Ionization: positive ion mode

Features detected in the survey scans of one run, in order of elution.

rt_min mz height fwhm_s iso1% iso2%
16.22 542.558 1.9e1 6 - -
16.22 675.645 1.9e1 3 - -
16.22 549.522 1.8e1 3 - -
16.22 184.169 1.6e1 2 - -
16.22 523.501 1.6e1 6 - -
16.22 506.469 1.5e1 11 - -
16.22 170.094 1.4e1 5 - -
16.23 564.550 6.1e1 31 - -
16.23 268.231 5.1e1 3 - -
16.23 311.309 4.1e1 5 - -
16.23 228.193 3.2e1 3 - -
16.23 240.232 2.6e1 3 - -
16.23 600.542 2.2e1 7 - -
16.23 374.303 2.1e1 4 - -
16.24 554.561 3.8e1 3 - -
16.24 567.570 3.0e1 15 - -
16.24 565.560 2.8e1 11 - -
16.24 539.537 2.4e1 5 - -
16.24 637.643 2.4e1 8 - -
16.24 556.576 2.3e1 8 - -
16.24 583.598 2.0e1 3 - -
16.24 714.694 2.0e1 6 - -
16.24 129.986 1.7e1 5 - -
16.25 634.635 5.1e1 9 - -
16.25 548.516 3.6e1 26 - -
16.25 676.678 3.6e1 17 45 -
16.25 560.524 3.1e1 10 - -
16.25 633.619 2.6e1 5 - -
16.25 656.605 2.0e1 3 - -
16.25 661.654 1.9e1 3 - -
16.25 470.472 1.4e1 5 - -
16.26 140.962 2.1e1 9 - -
16.26 704.707 1.6e1 3 - -
16.26 544.496 1.5e1 5 - -
16.26 559.379 1.4e1 4 - -
16.27 619.602 2.8e1 11 - -
16.27 649.647 2.3e1 5 - -
16.27 666.686 2.1e1 5 - -
16.27 525.529 1.9e1 8 - -
16.27 537.525 1.9e1 5 - -
16.27 531.386 1.8e1 3 - -
16.27 659.646 1.7e1 9 - -
16.28 538.534 4.9e1 22 - -
16.28 596.619 4.1e1 6 - -
16.28 632.623 3.7e1 6 - -
16.28 593.587 2.9e1 12 - -
16.28 520.484 2.8e1 9 - -
16.28 635.630 2.5e1 6 - -
16.28 215.124 2.4e1 5 - -
16.28 549.509 2.0e1 4 - -
16.28 515.365 2.0e1 6 - -
16.28 111.520 2.0e1 12 - -
16.29 604.581 5.3e1 25 - -
16.29 607.601 3.4e1 43 - -
16.29 510.498 2.8e1 6 - -
16.29 662.667 2.6e1 3 - -
16.29 623.637 2.5e1 11 - -
16.29 215.131 1.9e1 4 - -
16.30 618.592 4.5e1 5 - -
16.30 265.965 3.0e1 10 - -
16.30 651.665 2.7e1 7 - -
16.30 678.689 2.2e1 7 - -
16.30 539.540 2.1e1 6 - -
16.30 482.464 1.8e1 5 - -
16.31 602.567 4.2e1 19 - -
16.31 441.302 3.7e1 7 - -
16.31 484.485 1.8e1 5 - -
16.31 927.242 1.5e1 11 - -
16.31 689.681 1.5e1 3 - -
16.32 648.642 4.4e1 9 - -
16.32 562.543 4.3e1 6 - -
16.32 630.602 3.4e1 18 - -
16.32 541.546 1.8e1 3 - -
16.33 572.523 2.0e1 9 - -
16.33 647.633 1.8e1 6 - -
16.33 535.510 1.5e1 7 - -
16.34 146.982 4.9e1 14 - -
16.34 576.551 3.9e1 18 - -
16.34 591.574 2.9e1 14 - -
16.34 129.989 2.6e1 12 - -
16.34 690.689 2.4e1 12 - -
16.34 605.581 1.8e1 3 - -
16.34 645.622 1.6e1 2 - -
16.35 662.655 3.8e1 16 - -
16.35 574.525 3.0e1 8 - -
16.35 652.665 2.4e1 6 - -
16.35 508.493 2.4e1 6 - -
16.35 551.542 2.3e1 3 - -
16.35 688.684 2.1e1 5 - -
16.35 290.213 2.1e1 4 - -
16.35 145.956 1.8e1 10 - -
16.35 105.956 1.4e1 3 - -
16.35 618.598 5.5e1 9 - -
16.35 664.669 3.0e1 7 - -
16.35 674.652 2.7e1 8 - -
16.35 338.343 2.5e1 5 - -
16.35 560.514 2.5e1 4 - -
16.35 163.992 1.7e1 11 - -
16.36 566.567 5.8e1 10 - -
16.36 229.139 3.1e1 4 - -
16.36 226.956 3.0e1 8 - -
16.36 546.490 2.6e1 3 - -
16.36 553.550 2.4e1 8 - -
16.36 577.533 1.9e1 5 - -
16.37 562.533 3.9e1 6 - -
16.37 596.602 3.8e1 5 45 -
16.37 581.581 3.0e1 7 - -
16.37 241.886 2.2e1 8 - -
16.37 498.499 2.1e1 7 - -
16.37 525.515 1.7e1 6 - -
16.38 632.606 5.0e1 4 - -
16.38 622.627 4.8e1 20 - -
16.38 621.615 3.0e1 13 - -
16.38 534.501 2.8e1 11 - -
16.38 498.509 2.2e1 14 - -
16.38 494.825 2.1e1 4 - -
16.38 510.512 2.1e1 4 - -
16.38 652.686 1.8e1 5 - -
16.38 555.563 1.7e1 6 - -
16.38 659.620 1.7e1 6 - -
16.39 593.579 3.2e1 7 - -
16.39 638.652 2.7e1 7 - -
16.39 453.785 2.4e1 12 - -
16.39 113.966 2.2e1 10 - -
16.39 661.646 1.4e1 2 - -
16.40 634.625 6.2e1 18 41 -
16.40 636.647 3.6e1 3 - -
16.40 182.189 2.0e1 5 - -
16.40 542.561 2.0e1 10 - -
16.41 577.552 1.9e1 12 - -
16.41 689.661 1.6e1 6 - -
16.41 552.549 4.6e1 7 - -
16.41 140.997 2.3e1 4 - -
16.41 821.554 1.9e1 5 - -
16.42 596.608 4.6e1 16 - -
16.42 590.558 4.2e1 7 - -
16.42 649.649 2.3e1 12 - -
16.42 186.154 1.7e1 8 - -
16.42 570.595 1.7e1 6 - -
16.42 223.993 1.6e1 5 - -
16.43 650.651 3.0e1 4 - -
16.43 609.608 2.7e1 11 - -
16.43 494.464 2.4e1 6 - -
16.43 537.515 1.9e1 5 - -
16.44 634.633 3.9e1 6 - -
16.44 441.304 3.4e1 13 - -
16.44 427.297 2.8e1 15 - -
16.44 644.609 2.7e1 3 - -
16.44 674.666 2.7e1 3 - -
16.44 642.596 2.4e1 11 - -
16.44 551.530 2.3e1 3 - -
16.44 217.107 2.0e1 5 - -
16.44 397.289 1.9e1 10 - -
16.44 535.502 1.5e1 5 - -
16.45 643.299 6.4e1 3 - -
16.45 610.634 3.7e1 4 - -
16.45 579.565 3.0e1 4 - -
16.45 605.568 2.8e1 6 - -
16.45 619.602 2.2e1 5 - -
16.45 837.595 2.1e1 3 - -
16.45 482.460 1.9e1 5 - -
16.45 569.587 1.8e1 2 - -
16.45 112.089 1.8e1 9 - -
16.45 521.484 1.6e1 4 - -
16.46 579.574 3.2e1 7 - -
16.46 660.642 3.2e1 11 - -
16.46 574.531 3.0e1 4 - -
16.46 607.595 2.9e1 11 - -
16.46 143.964 2.6e1 9 - -
16.46 680.703 2.1e1 6 - -
16.46 688.675 2.0e1 12 - -
16.46 639.654 1.5e1 4 - -
16.46 336.327 4.9e1 3 - -
16.46 229.145 3.7e1 7 - -
16.46 103.957 2.7e1 29 - -
16.46 301.149 1.4e1 5 - -
16.47 610.621 3.4e1 8 - -
16.47 145.961 1.9e1 3 - -
16.47 668.624 1.4e1 3 - -
16.48 265.962 3.4e1 7 - -
16.48 182.192 2.2e1 8 - -
16.48 551.539 2.2e1 6 - -
16.48 645.615 1.9e1 5 - -
16.48 793.561 1.8e1 3 - -
16.49 591.561 2.4e1 8 - -
16.49 102.125 2.0e1 3 - -
16.49 656.609 1.9e1 6 - -
16.49 686.669 1.8e1 8 - -
16.49 362.924 1.6e1 7 - -
16.49 223.987 1.5e1 5 - -
16.50 592.580 6.1e1 12 - -
16.50 226.951 4.7e1 9 - -
16.50 441.310 4.7e1 6 - -
16.50 568.579 4.4e1 22 - -
16.50 139.991 3.0e1 7 - -
16.50 588.545 3.0e1 6 - -
16.50 628.589 2.3e1 5 - -
16.50 575.519 1.8e1 4 - -
16.51 567.559 2.7e1 5 - -
16.51 546.509 1.7e1 4 - -
16.51 170.099 1.4e1 7 - -
16.52 636.641 3.9e1 13 - -
16.52 562.532 3.2e1 17 - -
16.52 749.535 3.0e1 4 - -
16.52 614.555 2.8e1 6 - -
16.52 494.457 2.1e1 4 - -
16.52 496.481 2.1e1 4 - -
16.52 304.969 1.6e1 4 - -
16.52 570.588 1.6e1 3 - -
16.52 675.663 1.4e1 6 - -
16.52 606.592 5.4e1 17 - -
16.52 646.632 3.1e1 5 - -
16.52 540.545 3.0e1 3 - -
16.52 510.503 2.9e1 10 - -
16.52 595.606 2.7e1 5 - -
16.52 522.497 2.5e1 12 - -
16.52 583.596 2.3e1 5 - -
16.52 635.640 1.9e1 3 - -
16.52 672.658 1.9e1 6 - -
16.52 569.585 1.8e1 4 - -
16.53 602.561 3.4e1 6 61 -
16.53 215.126 3.0e1 4 - -
16.54 552.546 4.5e1 15 38 -
16.54 520.488 1.9e1 4 - -
16.54 670.621 1.5e1 7 - -
16.54 549.524 1.4e1 3 - -
16.55 158.963 3.1e1 7 - -
16.55 658.636 2.3e1 6 - -
16.55 537.513 2.0e1 4 - -
16.55 651.668 2.0e1 4 - -
16.55 498.495 2.0e1 5 - -
16.56 632.618 4.0e1 13 - -
16.56 471.330 2.6e1 12 - -
16.56 430.913 2.1e1 4 - -
16.56 626.568 2.1e1 5 - -
16.56 492.454 1.4e1 4 - -
16.57 226.954 4.9e1 11 - -
16.57 590.566 4.0e1 10 - -
16.57 581.599 2.9e1 4 - -
16.57 508.485 2.5e1 13 - -
16.57 664.678 2.3e1 11 - -
16.57 628.575 1.9e1 5 - -
16.57 250.175 1.8e1 5 - -
16.57 603.414 1.7e1 3 - -
16.57 406.337 1.5e1 3 - -
16.57 657.615 1.4e1 5 - -
16.57 582.596 4.5e1 8 - -
16.57 524.514 3.5e1 15 - -
16.57 273.166 3.5e1 5 - -
16.57 399.305 2.6e1 6 - -
16.57 485.353 2.0e1 6 - -
16.57 661.475 1.7e1 3 - -
16.57 702.696 1.7e1 4 - -
16.57 558.490 1.6e1 4 - -
16.58 578.559 5.8e1 4 - -
16.58 566.569 5.6e1 12 - -
16.58 576.547 3.6e1 4 47 -
16.58 338.345 1.7e1 4 - -
16.58 140.997 1.6e1 4 - -
16.58 586.539 1.5e1 7 - -
16.59 630.597 3.0e1 20 - -
16.59 607.602 2.9e1 8 - -
16.59 621.602 2.8e1 8 - -
16.59 430.904 2.2e1 4 - -
16.59 569.591 2.1e1 5 - -
16.59 635.619 2.1e1 5 - -
16.59 704.706 1.8e1 5 - -
16.59 666.677 1.6e1 5 - -
16.59 250.183 1.4e1 5 - -
16.60 413.272 4.2e1 7 - -
16.60 524.523 3.0e1 8 - -
16.60 510.495 2.4e1 6 - -
16.60 633.616 1.9e1 11 - -
16.60 112.085 1.6e1 7 - -
16.60 622.453 1.4e1 3 - -
16.61 632.602 3.5e1 4 - -
16.61 574.541 2.7e1 4 - -
16.61 677.679 1.8e1 5 - -
16.62 680.717 1.5e1 6 - -
16.63 592.581 6.2e1 21 - -
16.63 265.963 5.1e1 5 - -
16.63 588.547 2.8e1 3 - -
16.63 621.447 2.4e1 6 - -
16.63 139.991 1.9e1 5 - -
16.63 186.149 1.8e1 6 - -
16.63 419.321 1.7e1 6 - -
16.63 645.614 1.4e1 6 - -
16.63 215.125 3.3e1 9 - -
16.63 686.660 1.8e1 5 - -
16.63 383.271 1.8e1 6 - -
16.63 597.609 1.4e1 4 - -
16.64 229.141 3.6e1 13 - -
16.64 621.619 3.0e1 14 - -
16.64 602.559 2.8e1 7 - -
16.64 623.631 2.4e1 14 - -
16.64 642.609 1.9e1 5 53 -
16.64 575.541 1.7e1 6 - -
16.64 359.241 1.7e1 10 - -
16.65 579.569 3.1e1 11 - -
16.65 624.646 2.6e1 5 - -
16.65 652.669 2.4e1 3 - -
16.65 609.624 2.1e1 3 - -
16.66 469.933 1.7e1 4 - -
16.66 589.562 1.5e1 5 - -
16.66 700.671 1.4e1 6 - -
16.67 678.682 2.4e1 2 - -
16.68 610.625 3.8e1 5 - -
16.68 485.374 2.5e1 3 - -
16.68 217.103 2.2e1 10 - -
16.68 482.466 1.6e1 4 - -
16.68 821.547 1.4e1 5 - -
16.68 564.542 3.6e1 5 - -
16.68 574.529 2.5e1 9 - -
16.69 597.618 2.0e1 8 - -
16.69 559.390 1.8e1 4 50 -
16.70 279.161 5.0e1 3 - -
16.70 167.037 4.2e1 5 - -
16.70 129.989 3.9e1 19 - -
16.70 429.240 2.9e1 4 - -
16.70 617.142 1.5e1 3 - -
16.71 441.304 3.7e1 3 - -
16.71 146.982 3.5e1 17 - -
16.71 182.192 3.3e1 10 - -
16.71 784.586 2.8e1 4 - -
16.71 638.220 2.1e1 8 - -
16.71 619.595 2.0e1 4 - -
16.71 626.198 1.8e1 8 - -
16.71 112.088 1.8e1 8 - -
16.71 555.564 1.5e1 6 - -
16.72 538.528 4.2e1 11 - -
16.72 564.556 4.1e1 4 - -
16.72 646.623 3.9e1 18 - -
16.72 586.535 1.5e1 7 - -
16.72 661.669 1.3e1 4 - -
16.73 158.966 3.9e1 26 - -
16.73 371.308 2.3e1 6 - -
16.73 639.230 2.3e1 5 - -
16.74 648.642 4.2e1 8 - -
16.74 624.205 3.5e1 4 - -
16.74 520.484 1.7e1 7 - -
16.74 606.599 5.1e1 5 - -
16.74 632.607 3.4e1 10 - -
16.74 546.502 2.3e1 7 - -
16.74 611.634 2.3e1 5 - -
16.74 508.488 2.2e1 4 - -
16.74 304.972 2.0e1 6 - -
16.74 401.929 1.7e1 4 - -
16.74 537.521 1.5e1 4 - -
16.75 612.187 4.7e1 7 - -
16.75 588.554 3.2e1 5 - -
16.75 650.662 3.2e1 11 - -
16.75 563.542 2.1e1 3 - -
16.75 512.521 2.1e1 2 - -
16.75 670.624 2.0e1 4 - -
16.75 663.654 1.8e1 6 - -
16.76 609.608 2.2e1 9 - -
16.76 510.503 2.1e1 12 - -
16.76 674.659 2.1e1 6 - -
16.76 617.574 1.8e1 4 - -
16.76 257.142 1.6e1 7 - -
16.76 677.685 1.5e1 4 - -
16.77 610.628 3.5e1 3 - -
16.77 642.592 2.5e1 5 - -
16.77 362.926 2.5e1 12 - -
16.77 496.489 1.9e1 6 - -
16.77 542.552 1.7e1 4 - -
16.77 105.956 1.4e1 4 - -
16.77 513.514 1.4e1 6 - -
16.78 672.635 2.9e1 3 - -
16.79 554.566 3.8e1 9 - -
16.79 129.990 3.6e1 3 - -
16.79 634.632 3.4e1 4 - -
16.79 595.601 2.8e1 4 - -
16.79 607.599 2.4e1 7 - -
16.79 597.591 2.3e1 5 - -
16.79 635.628 2.1e1 6 - -
16.79 392.283 2.1e1 4 - -
16.79 102.089 2.0e1 2 - -
16.79 550.528 4.2e1 10 - -
16.79 608.620 3.9e1 4 - -
16.79 526.529 3.0e1 8 42 -
16.79 619.593 2.7e1 10 - -
16.79 471.337 2.2e1 10 - -
16.80 590.572 4.2e1 4 - -
16.80 644.622 3.1e1 3 - -
16.80 229.142 3.1e1 6 - -
16.80 522.502 2.6e1 11 - -
16.80 534.508 2.2e1 8 - -
16.80 539.532 1.9e1 5 - -
16.80 457.319 1.8e1 4 - -
16.80 112.084 1.5e1 8 - -
16.80 744.732 1.4e1 4 - -
16.81 660.644 3.3e1 13 - -
16.81 548.517 3.0e1 3 - -
16.81 146.984 2.7e1 13 - -
16.81 659.637 1.7e1 6 - -
16.81 628.589 1.6e1 9 - -
16.82 265.966 6.1e1 15 - -
16.82 273.168 4.8e1 14 - -
16.82 430.914 2.7e1 16 - -
